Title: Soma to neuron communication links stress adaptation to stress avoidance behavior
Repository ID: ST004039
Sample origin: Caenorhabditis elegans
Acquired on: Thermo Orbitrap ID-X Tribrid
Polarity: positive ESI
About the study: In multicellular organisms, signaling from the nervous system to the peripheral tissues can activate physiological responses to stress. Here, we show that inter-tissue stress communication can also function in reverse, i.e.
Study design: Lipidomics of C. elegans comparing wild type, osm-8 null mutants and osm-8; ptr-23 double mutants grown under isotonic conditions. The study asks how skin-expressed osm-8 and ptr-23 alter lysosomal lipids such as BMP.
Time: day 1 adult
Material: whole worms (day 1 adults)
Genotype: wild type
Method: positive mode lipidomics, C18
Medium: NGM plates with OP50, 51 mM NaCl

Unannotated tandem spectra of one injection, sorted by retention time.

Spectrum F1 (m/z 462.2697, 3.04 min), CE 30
66.5064, 41
72.7363, 36
82.4013, 37
88.1118, 100
219.4486, 39

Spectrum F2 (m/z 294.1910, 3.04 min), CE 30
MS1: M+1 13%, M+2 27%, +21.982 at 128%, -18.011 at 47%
56.3962, 90
65.5634, 96
66.2807, 100
144.3331, 82

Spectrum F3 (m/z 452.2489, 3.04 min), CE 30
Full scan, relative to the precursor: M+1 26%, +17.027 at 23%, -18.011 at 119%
89.0598, 100
95.0855, 66
99.0439, 72
133.0861, 71
196.9314, 61
358.6595, 64

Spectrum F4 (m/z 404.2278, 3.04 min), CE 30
54.9525, 38
60.8873, 41
88.1121, 100
99.0439, 52
119.1445, 35
123.0802, 36
263.3208, 40
279.0021, 38

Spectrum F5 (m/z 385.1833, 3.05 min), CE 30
88.1120, 100
97.0646, 88
118.8520, 47
151.1330, 60

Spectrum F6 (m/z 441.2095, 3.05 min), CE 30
51.8248, 50
94.1441, 53
123.0803, 57
195.1376, 100

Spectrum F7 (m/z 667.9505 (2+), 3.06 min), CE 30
184.1693, 38
375.7670, 11
385.2709, 8
476.3148, 17
517.3561, 33
517.8575, 15
617.9055, 21
618.4087, 12
667.9499, 100
868.5520, 13

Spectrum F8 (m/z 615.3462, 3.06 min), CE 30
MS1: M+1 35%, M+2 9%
86.8670, 26
88.1117, 32
89.0596, 100
133.0860, 74
297.3078, 29

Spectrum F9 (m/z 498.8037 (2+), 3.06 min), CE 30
123.1163, 33
184.0737, 15
202.1071, 21
216.1229, 100
284.6833, 27
285.1851, 15
391.7438, 50
392.2429, 20
498.8031, 38
699.4095, 33

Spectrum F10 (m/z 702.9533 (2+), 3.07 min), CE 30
166.1585, 22
184.0729, 26
202.1080, 24
216.1222, 31
298.2016, 21
312.7146, 44
423.3224, 17
485.2846, 14
702.9526, 100
1107.6885, 23

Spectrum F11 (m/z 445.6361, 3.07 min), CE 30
81.0697, 32
88.1120, 100
123.1171, 69
184.1318, 31
184.1708, 40
185.1361, 29
202.1066, 37
229.9797, 28
284.6841, 67
334.7290, 47

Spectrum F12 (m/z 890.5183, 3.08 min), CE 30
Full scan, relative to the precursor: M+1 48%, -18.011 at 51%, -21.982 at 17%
124.9994, 4
184.0524, 4
184.0733, 100
417.7173, 2
844.4750, 4
890.5255, 5

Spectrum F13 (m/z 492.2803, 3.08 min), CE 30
68.0504, 29
88.0052, 33
88.1117, 40
97.0650, 39
363.1725, 100
419.2324, 57

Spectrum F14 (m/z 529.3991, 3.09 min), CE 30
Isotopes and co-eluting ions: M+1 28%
184.0731, 100
185.0761, 2

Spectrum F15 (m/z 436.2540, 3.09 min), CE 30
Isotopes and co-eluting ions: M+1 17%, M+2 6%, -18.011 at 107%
53.0538, 82
61.0225, 86
99.0439, 100
161.8690, 81
307.7198, 78
367.8749, 86
432.7628, 86

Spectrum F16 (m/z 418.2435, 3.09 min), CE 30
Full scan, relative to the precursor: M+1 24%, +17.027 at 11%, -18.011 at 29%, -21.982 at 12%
74.0966, 50
85.8705, 35
88.1118, 100
97.0645, 36
113.0600, 46
142.0863, 36
211.0992, 40

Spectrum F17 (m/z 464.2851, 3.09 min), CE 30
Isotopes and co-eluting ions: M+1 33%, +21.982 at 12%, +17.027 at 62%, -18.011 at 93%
88.1118, 100
97.0645, 95
101.1022, 86
105.0105, 73
379.3148, 79

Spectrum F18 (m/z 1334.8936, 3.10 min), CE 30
166.1593, 12
184.1695, 48
285.1835, 10
385.2720, 12
467.3501, 7
668.4565, 12
750.5330, 9
951.6362, 10
1033.7148, 12
1334.8950, 100

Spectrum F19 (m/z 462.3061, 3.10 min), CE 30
59.0604, 47
88.1121, 100
97.0646, 82
102.1274, 71
105.8541, 47
176.1228, 41
187.0523, 44

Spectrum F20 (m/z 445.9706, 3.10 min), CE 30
59.0602, 42
88.1121, 100
102.0912, 31
113.0597, 31
123.1172, 71
184.1689, 35
195.1021, 40
202.1074, 39
234.1788, 37
334.7281, 81

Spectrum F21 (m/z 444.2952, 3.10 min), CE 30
88.1119, 100
93.9809, 62
132.0111, 55
163.7944, 65
419.7856, 61

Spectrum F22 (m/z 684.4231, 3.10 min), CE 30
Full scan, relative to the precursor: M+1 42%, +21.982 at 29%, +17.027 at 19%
104.1074, 3
184.0524, 4
184.0732, 100
326.9810, 3
493.7755, 4
612.0538, 3

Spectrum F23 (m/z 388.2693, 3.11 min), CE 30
88.1120, 100
184.0737, 34
227.2830, 24
249.8727, 19

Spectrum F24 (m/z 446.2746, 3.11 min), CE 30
84.0807, 30
88.1119, 100
101.0596, 26
118.8924, 25
123.0805, 29
123.1167, 37
144.0820, 25
164.8995, 29
202.1085, 34
334.7281, 46

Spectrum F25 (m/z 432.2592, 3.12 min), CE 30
88.1120, 100
95.0326, 28
97.0648, 26
102.1276, 29
119.0857, 45
124.9991, 29
362.1964, 26

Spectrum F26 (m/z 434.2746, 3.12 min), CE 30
88.1122, 100
97.0648, 63
142.9693, 52
156.8726, 52
247.9681, 54
347.0982, 54

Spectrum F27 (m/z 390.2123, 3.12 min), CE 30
88.1120, 100
99.0440, 33
123.0816, 29
123.1167, 42
149.0226, 49
163.8017, 25
169.0863, 59
199.0317, 32
202.1066, 30

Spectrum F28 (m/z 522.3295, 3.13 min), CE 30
86.0962, 2
104.1066, 2
184.0731, 100

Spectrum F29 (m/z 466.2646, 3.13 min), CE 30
78.9523, 45
88.1116, 87
97.0648, 53
109.1005, 51
325.2709, 100

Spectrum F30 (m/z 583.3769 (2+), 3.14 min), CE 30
123.1165, 20
184.1694, 19
216.1229, 57
334.7274, 15
375.7657, 20
432.7830, 16
476.3170, 29
476.8193, 16
583.3773, 100
868.5522, 20
